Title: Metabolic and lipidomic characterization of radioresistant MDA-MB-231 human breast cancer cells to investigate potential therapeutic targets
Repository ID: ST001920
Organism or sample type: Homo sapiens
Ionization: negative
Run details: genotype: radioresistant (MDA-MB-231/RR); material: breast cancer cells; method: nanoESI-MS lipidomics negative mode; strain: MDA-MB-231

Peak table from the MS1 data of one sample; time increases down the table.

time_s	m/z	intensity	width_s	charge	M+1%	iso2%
115	750.6	3.9e3	5	-	-	-
115	888.8	3.9e3	2	1	62	-
115	633.0	3.9e3	7	-	-	-
115	591.3	3.8e3	1	-	-	-
115	762.5	3.6e3	7	-	-	-
115	861.7	3.3e3	1	-	-	-
115	1038.7	3.2e3	3	-	-	-
115	1038.1	3.0e3	4	-	-	-
115	601.1	3.0e3	4	-	-	-
115	1012.6	2.8e3	4	-	-	-
115	607.9	4.5e3	1	-	-	-
115	864.6	3.8e3	5	1	71	-
115	551.8	3.3e3	5	-	-	-
115	888.6	4.4e3	3	1	54	-
115	763.5	3.2e3	3	-	-	-
115	757.9	4.1e3	2	-	-	-
115	806.9	3.9e3	1	-	-	-
115	790.8	3.5e3	1	-	-	-
115	802.4	3.3e3	1	-	-	-
115	533.2	3.0e3	5	-	-	-
115	1065.3	4.0e3	6	-	-	-
115	559.4	5.6e3	2	-	-	-
115	600.0	4.0e3	9	-	-	-
115	1087.5	2.8e3	8	1	93	-
115	1043.7	2.8e3	4	-	-	-
115	810.3	4.8e3	3	-	-	-
115	1040.8	4.0e3	4	-	-	-
115	616.9	3.4e3	2	-	-	-
115	1054.3	2.9e3	3	-	-	-
115	579.8	4.3e3	3	-	-	-
115	833.5	3.0e3	3	-	-	-
115	1036.2	2.9e3	1	-	-	-
116	718.6	6.8e3	3	-	-	-
116	790.5	6.2e3	4	-	-	-
116	773.7	2.9e3	5	-	-	-
116	1084.7	2.8e3	3	-	-	-
116	616.4	5.0e3	1	-	-	-
116	1066.6	3.6e3	5	-	-	-
116	764.6	3.0e3	2	-	-	-
116	1055.5	2.7e3	5	1	88	-
116	758.4	4.4e3	2	-	-	-
116	577.1	3.3e3	4	-	-	-
116	1038.5	3.0e3	11	-	-	-
116	1013.7	3.0e3	6	1	83	-
116	568.2	6.7e3	7	-	-	-
116	587.8	4.6e3	4	-	-	-
116	639.9	3.6e3	3	-	-	-
116	835.1	3.6e3	2	-	-	-
116	832.5	3.1e3	6	-	-	-
116	640.6	2.9e3	1	-	-	-
116	783.6	2.9e3	6	-	-	-
116	559.1	6.5e3	10	1	58	-
116	587.4	6.4e3	3	-	-	-
116	588.1	5.2e3	5	-	-	-
116	549.9	4.3e3	4	-	-	-
116	721.5	3.4e3	5	-	-	-
116	1065.8	3.3e3	3	-	-	-
116	509.4	3.1e3	3	-	-	-
116	575.4	2.8e3	2	-	-	-
116	877.0	2.8e3	2	-	-	-
116	808.6	6.6e3	7	-	-	-
116	578.4	4.9e3	2	-	-	-
116	863.6	4.9e3	4	-	-	-
116	1090.6	2.8e3	7	-	-	-
116	614.1	5.5e3	7	-	-	-
116	718.5	5.3e3	2	-	-	-
116	613.4	4.1e3	2	-	-	-
116	806.2	3.1e3	1	-	-	-
116	816.3	2.8e3	1	-	-	-
116	559.5	4.9e3	2	-	-	-
116	887.8	4.8e3	1	-	-	-
116	599.1	3.0e3	1	-	-	-
117	576.1	5.2e3	2	-	-	-
117	592.5	4.8e3	3	-	-	-
117	820.5	3.8e3	4	-	-	-
117	762.8	3.4e3	1	-	-	-
117	864.8	3.0e3	1	-	-	-
117	557.2	4.0e3	3	-	-	-
117	812.3	2.9e3	3	1	74	-
117	548.7	2.8e3	5	-	-	-
117	887.6	6.9e3	4	-	-	-
117	748.7	6.1e3	1	-	-	-
117	552.6	3.1e3	4	-	-	-
117	818.1	5.1e3	2	-	-	-
117	630.5	4.2e3	3	-	-	-
117	767.5	2.8e3	6	-	-	-
117	536.4	6.6e3	1	-	-	-
117	599.2	2.7e3	5	-	-	-
117	1039.9	2.7e3	3	-	-	-
117	511.5	2.9e3	1	-	-	-
117	618.5	2.9e3	3	-	-	-
117	873.7	2.8e3	4	-	-	-
117	618.0	3.6e3	3	-	-	-
117	641.8	3.6e3	3	-	-	-
118	747.7	6.4e3	1	-	-	-
118	634.4	3.2e3	2	-	-	-
118	810.8	2.7e3	2	-	-	-
118	764.6	3.3e3	1	-	-	-
118	749.4	3.4e3	1	-	-	-
118	762.0	3.4e3	4	-	-	-
118	581.2	3.3e3	1	-	-	-
118	1083.7	2.8e3	1	-	-	-
118	553.3	2.7e3	1	-	-	-
118	631.6	2.8e3	3	-	-	-
118	783.5	2.7e3	1	-	-	-
118	612.3	6.7e3	5	-	-	-
118	607.2	5.5e3	6	-	-	-
118	607.5	4.4e3	3	-	-	-
118	615.1	4.2e3	5	-	-	-
118	1063.6	3.1e3	2	-	-	-
118	1037.7	2.7e3	2	-	-	-
118	579.2	4.4e3	6	-	-	-
118	632.2	3.8e3	1	-	-	-
118	862.7	3.1e3	1	-	-	-
119	589.0	3.9e3	9	-	-	-
119	775.8	4.3e3	4	-	-	-
119	640.4	2.9e3	2	-	-	-
119	556.7	4.1e3	1	-	-	-
119	633.3	3.2e3	4	-	-	-
119	1060.5	3.1e3	5	-	-	-
